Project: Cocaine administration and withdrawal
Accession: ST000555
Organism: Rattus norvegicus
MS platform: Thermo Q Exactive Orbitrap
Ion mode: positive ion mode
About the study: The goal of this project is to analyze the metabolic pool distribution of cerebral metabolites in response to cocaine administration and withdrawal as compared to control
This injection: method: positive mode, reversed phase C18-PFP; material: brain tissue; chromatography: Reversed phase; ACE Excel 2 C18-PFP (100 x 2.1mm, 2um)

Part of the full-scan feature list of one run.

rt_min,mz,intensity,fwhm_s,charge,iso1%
2.58,581.9,3.1e4,3,-,-
2.58,376.0,2.6e4,2,-,-
2.58,639.0,2.4e4,4,-,-
2.58,265.2,2.3e4,5,-,-
2.58,741.9,2.3e4,3,1,59
2.58,728.8,2.2e4,4,-,-
2.58,406.2,2.1e4,5,-,-
2.59,351.2,6.3e4,3,-,-
2.59,589.9,5.7e4,3,-,-
2.59,570.5,4.6e4,5,-,-
2.59,600.0,4.2e4,3,-,-
2.59,757.4,3.1e4,5,-,-
2.59,230.2,2.9e4,4,-,-
2.59,909.1,2.7e4,2,-,-
2.59,511.1,2.7e4,3,-,-
2.59,588.9,2.6e4,2,-,-
2.59,644.3,2.5e4,3,-,-
2.59,641.8,2.2e4,3,-,-
2.59,592.1,9.8e4,3,-,-
2.59,390.1,8.8e4,3,-,-
2.59,576.9,8.3e4,2,-,-
2.59,607.1,8.2e4,3,1,39
2.59,706.7,8.1e4,2,-,-
2.59,367.1,7.0e4,3,-,-
2.59,110.2,6.7e4,2,-,-
2.59,609.0,6.3e4,3,-,-
2.59,591.0,6.3e4,3,-,-
2.59,245.1,5.7e4,2,-,-
2.59,712.9,5.3e4,4,-,-
2.59,596.8,5.0e4,2,-,-
2.59,645.3,4.2e4,3,-,-
2.59,386.9,4.0e4,3,-,-
2.59,653.2,3.7e4,2,-,-
2.59,652.6,3.7e4,2,-,-
2.59,684.1,3.7e4,2,-,-
2.59,601.8,3.6e4,5,-,-
2.59,814.6,3.4e4,2,-,-
2.59,646.5,3.3e4,4,-,-
2.59,714.2,3.1e4,3,-,-
2.59,657.2,3.1e4,2,-,-
2.59,774.8,2.8e4,3,-,-
2.59,888.0,2.4e4,3,-,-
2.59,683.1,2.4e4,2,-,-
2.59,455.6,2.2e4,5,-,-
2.59,621.0,2.2e4,4,-,-
2.59,798.5,2.2e4,3,1,75
2.60,401.0,7.2e4,3,-,-
2.60,384.3,6.5e4,2,-,-
2.60,605.3,6.2e4,2,-,-
2.60,584.0,6.1e4,5,-,-
2.60,614.9,5.9e4,2,-,-
2.60,316.0,5.7e4,2,1,30
2.60,622.9,4.9e4,2,-,-
2.60,302.0,4.9e4,2,-,-
2.60,785.7,4.8e4,3,-,-
2.60,456.5,4.4e4,2,-,-
2.60,701.3,4.4e4,3,1,69
2.60,216.3,4.3e4,3,-,-
2.60,413.1,4.2e4,3,-,-
2.60,624.9,3.9e4,1,1,55
2.60,618.7,3.4e4,3,-,-
2.60,784.8,3.3e4,5,-,-
2.60,291.2,3.1e4,2,-,-
2.60,652.0,3.1e4,4,-,-
2.60,383.3,2.7e4,4,-,-
2.60,244.1,2.7e4,3,-,-
2.60,695.4,2.3e4,4,-,-
2.60,718.9,2.2e4,4,-,-
2.61,393.2,9.9e4,3,-,-
2.61,531.6,8.9e4,5,-,-
2.61,399.1,6.3e4,4,1,41
2.61,217.1,6.1e4,4,-,-
2.61,785.2,6.1e4,3,-,-
2.61,703.4,4.8e4,2,-,-
2.61,908.2,4.0e4,3,-,-
2.61,658.1,3.7e4,4,-,-
2.61,422.1,2.8e4,2,-,-
2.61,319.1,2.7e4,4,-,-
2.61,941.3,2.4e4,4,-,-
2.61,564.3,2.3e4,5,-,-
2.61,287.0,2.1e4,3,-,-
2.61,611.8,8.2e4,5,-,-
2.61,218.1,3.3e4,5,-,-
2.61,318.1,3.0e4,3,-,-
2.61,466.4,2.3e4,2,-,-
2.62,599.5,7.5e4,3,-,-
2.62,755.1,5.0e4,3,-,-
2.62,158.2,5.0e4,2,-,-
2.62,486.1,4.1e4,2,-,-
2.62,404.1,3.0e4,2,-,-
2.62,164.2,2.7e4,8,-,-
2.62,92.5,2.5e4,9,-,-
2.62,219.2,2.4e4,10,-,-
2.62,538.0,2.3e4,2,-,-
2.63,755.5,9.7e4,3,-,-
2.63,195.1,7.8e4,7,-,-
2.63,763.2,6.4e4,2,1,24
2.63,610.7,6.1e4,3,-,-
2.63,932.3,2.5e4,3,-,-
2.63,312.3,5.4e4,2,-,-
